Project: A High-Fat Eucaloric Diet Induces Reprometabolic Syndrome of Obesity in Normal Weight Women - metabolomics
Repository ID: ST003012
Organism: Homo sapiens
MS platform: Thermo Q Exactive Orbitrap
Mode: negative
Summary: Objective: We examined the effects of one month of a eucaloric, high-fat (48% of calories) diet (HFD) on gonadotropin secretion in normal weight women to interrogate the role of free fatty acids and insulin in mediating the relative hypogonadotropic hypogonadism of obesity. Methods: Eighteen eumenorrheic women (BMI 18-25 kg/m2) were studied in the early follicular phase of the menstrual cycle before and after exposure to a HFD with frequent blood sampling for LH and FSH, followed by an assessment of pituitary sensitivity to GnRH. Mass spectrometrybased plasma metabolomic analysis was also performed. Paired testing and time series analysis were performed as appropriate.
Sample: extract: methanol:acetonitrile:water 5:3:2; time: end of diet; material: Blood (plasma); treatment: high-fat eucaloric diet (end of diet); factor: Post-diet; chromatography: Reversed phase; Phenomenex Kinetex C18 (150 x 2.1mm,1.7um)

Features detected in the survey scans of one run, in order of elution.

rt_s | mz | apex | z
62 | 172.949 | 1.2e4 | -
62 | 184.036 | 1.1e4 | -
62 | 192.077 | 1.1e4 | -
62 | 199.170 | 1.0e4 | -
62 | 165.030 | 1.0e4 | -
62 | 162.934 | 1.0e4 | -
62 | 125.023 | 9.9e3 | -
62 | 155.045 | 6.3e4 | -
62 | 234.976 | 4.1e4 | -
62 | 156.040 | 3.3e4 | -
62 | 165.041 | 2.9e4 | -
62 | 144.922 | 2.9e4 | -
62 | 160.938 | 2.6e4 | -
62 | 180.041 | 2.5e4 | -
62 | 142.025 | 2.3e4 | -
62 | 194.057 | 2.2e4 | -
62 | 149.035 | 2.1e4 | -
62 | 121.051 | 2.1e4 | -
62 | 140.034 | 2.0e4 | -
62 | 191.057 | 2.0e4 | -
62 | 154.025 | 2.0e4 | -
62 | 160.051 | 2.0e4 | -
62 | 145.024 | 1.9e4 | -
62 | 87.027 | 1.5e4 | -
62 | 157.051 | 1.5e4 | -
62 | 138.018 | 1.5e4 | -
62 | 108.027 | 1.4e4 | -
62 | 189.077 | 1.4e4 | -
62 | 173.046 | 1.3e4 | -
62 | 168.989 | 1.3e4 | -
62 | 125.054 | 1.3e4 | -
62 | 172.965 | 1.1e4 | -
62 | 159.102 | 1.0e4 | -
62 | 96.027 | 1.0e4 | -
62 | 112.022 | 8.6e3 | -
63 | 114.030 | 2.8e4 | -
63 | 94.003 | 2.8e4 | -
63 | 113.071 | 2.2e4 | -
63 | 154.935 | 2.2e4 | -
63 | 126.055 | 1.8e4 | -
63 | 94.040 | 1.7e4 | -
63 | 177.077 | 1.4e4 | -
63 | 207.105 | 1.2e4 | -
63 | 180.077 | 1.2e4 | -
63 | 96.044 | 1.1e4 | -
63 | 193.926 | 1.0e4 | -
63 | 160.061 | 9.7e3 | -
63 | 200.067 | 8.8e3 | -
63 | 176.046 | 1.5e4 | -
63 | 158.978 | 1.2e4 | -
64 | 186.051 | 1.1e4 | -
64 | 183.040 | 9.3e3 | -
64 | 154.050 | 8.3e3 | -
64 | 136.014 | 1.9e4 | -
64 | 167.057 | 1.8e4 | -
64 | 210.931 | 1.7e4 | -
64 | 274.897 | 1.3e4 | -
64 | 173.118 | 9.0e3 | -
65 | 169.086 | 1.1e4 | -
65 | 288.899 | 1.4e4 | -
65 | 311.014 | 8.6e3 | -
65 | 131.035 | 1.7e4 | -
65 | 137.054 | 1.4e4 | -
65 | 121.003 | 1.4e4 | -
65 | 187.062 | 1.2e4 | -
65 | 171.066 | 1.1e4 | -
65 | 197.067 | 1.0e4 | -
66 | 98.955 | 2.0e4 | -
66 | 83.026 | 1.6e4 | -
66 | 144.056 | 1.2e4 | -
66 | 109.014 | 1.1e4 | -
66 | 105.029 | 1.1e4 | -
66 | 196.910 | 1.0e4 | -
66 | 126.066 | 9.5e3 | -
66 | 137.023 | 9.3e3 | -
66 | 80.000 | 1.3e4 | -
66 | 124.998 | 9.6e3 | -
67 | 117.045 | 1.1e4 | -
67 | 115.002 | 1.5e4 | -
68 | 77.968 | 1.4e4 | -
68 | 131.035 | 1.4e4 | -
68 | 133.922 | 1.1e4 | -
68 | 162.934 | 1.2e4 | -
69 | 257.925 | 3.8e4 | -
69 | 234.920 | 2.7e4 | -
69 | 177.967 | 2.1e4 | -
69 | 147.044 | 2.0e4 | -
69 | 293.892 | 1.6e4 | -
69 | 275.881 | 1.6e4 | -
69 | 260.060 | 1.6e4 | -
69 | 79.956 | 1.4e4 | -
69 | 290.894 | 1.2e4 | -
69 | 210.913 | 1.0e4 | -
69 | 247.886 | 1.0e4 | -
69 | 118.950 | 9.2e3 | -
69 | 150.961 | 9.0e3 | -
69 | 232.925 | 8.4e4 | -
69 | 240.871 | 6.7e4 | -
69 | 237.871 | 4.4e4 | -
69 | 238.870 | 4.3e4 | -
69 | 135.019 | 4.3e4 | -
69 | 158.938 | 3.5e4 | -
69 | 220.960 | 3.2e4 | -
69 | 207.942 | 1.9e4 | -
69 | 115.002 | 1.8e4 | -
69 | 156.943 | 1.7e4 | -
69 | 153.041 | 1.3e4 | -
69 | 147.030 | 1.2e4 | -
69 | 151.014 | 1.1e4 | -
69 | 187.097 | 1.0e4 | -
69 | 158.045 | 9.1e3 | -
70 | 243.909 | 5.1e4 | -
70 | 116.923 | 3.2e4 | -
70 | 157.024 | 1.7e4 | -
70 | 136.039 | 1.0e4 | -
70 | 86.006 | 8.5e3 | -
70 | 81.008 | 8.3e3 | -
70 | 183.041 | 1.4e4 | -
70 | 165.030 | 1.2e4 | -
70 | 214.072 | 1.2e4 | -
70 | 89.013 | 1.2e4 | -
70 | 276.879 | 1.1e4 | -
70 | 150.001 | 9.5e3 | -
70 | 124.998 | 8.6e3 | -
71 | 116.931 | 2.6e4 | -
71 | 278.931 | 1.1e4 | -
71 | 173.957 | 2.1e5 | -
71 | 174.954 | 1.6e5 | -
71 | 118.926 | 1.4e5 | -
71 | 189.002 | 5.8e4 | -
71 | 221.958 | 3.0e4 | -
71 | 155.946 | 2.7e4 | -
71 | 171.040 | 2.1e4 | -
71 | 204.063 | 1.9e4 | -
71 | 115.002 | 1.7e4 | -
71 | 147.067 | 1.7e4 | -
71 | 145.032 | 1.6e4 | -
71 | 177.041 | 1.5e4 | -
71 | 242.911 | 1.4e4 | -
71 | 128.009 | 1.2e4 | -
71 | 199.919 | 9.4e3 | -
72 | 85.003 | 3.7e5 | -
72 | 95.979 | 2.1e5 | -
72 | 96.008 | 1.2e5 | -
72 | 141.985 | 5.1e4 | -
72 | 126.018 | 3.8e4 | -
72 | 156.004 | 2.7e4 | -
72 | 118.013 | 2.4e4 | -
72 | 130.013 | 2.3e4 | -
72 | 205.073 | 1.5e4 | -
72 | 134.896 | 1.4e4 | -
72 | 196.072 | 1.3e4 | -
72 | 166.025 | 1.3e4 | -
72 | 142.989 | 1.2e4 | -
72 | 185.154 | 1.1e4 | -
72 | 143.034 | 1.1e4 | -
72 | 111.044 | 1.1e4 | -
72 | 127.977 | 1.0e4 | -
72 | 75.018 | 1.0e4 | -
72 | 143.915 | 1.0e4 | -
72 | 207.052 | 9.8e3 | -
72 | 155.008 | 8.9e3 | -
72 | 117.045 | 8.6e3 | -
72 | 222.955 | 1.1e4 | -
73 | 232.059 | 2.8e4 | -
73 | 69.016 | 2.5e4 | -
73 | 196.905 | 2.5e4 | -
73 | 132.019 | 1.3e4 | -
73 | 271.941 | 1.3e4 | -
73 | 146.922 | 1.2e4 | -
73 | 221.068 | 1.1e4 | -
73 | 142.995 | 1.0e4 | -
73 | 150.961 | 8.8e3 | -
73 | 90.018 | 8.0e4 | -
73 | 115.014 | 6.8e4 | -
73 | 153.030 | 3.5e4 | -
73 | 110.974 | 2.3e4 | -
73 | 215.914 | 1.3e4 | -
73 | 114.933 | 2.5e5 | -
73 | 96.976 | 1.2e5 | -
73 | 88.003 | 8.1e4 | -
73 | 232.979 | 7.0e4 | -
73 | 116.932 | 3.9e4 | -
73 | 197.903 | 2.6e4 | -
73 | 112.014 | 2.0e4 | -
73 | 273.883 | 1.6e4 | -
73 | 217.854 | 1.1e4 | -
73 | 222.976 | 9.7e3 | -
73 | 175.953 | 9.3e3 | -
73 | 152.915 | 9.2e3 | -
73 | 128.071 | 9.0e3 | -
73 | 135.066 | 8.8e3 | -
73 | 207.077 | 8.8e3 | -
74 | 218.963 | 1.0e5 | -
74 | 112.003 | 4.7e4 | -
74 | 124.014 | 3.9e4 | -
74 | 174.961 | 3.0e4 | -
74 | 163.952 | 2.0e4 | -
74 | 167.046 | 1.9e4 | -
74 | 131.035 | 1.8e4 | -
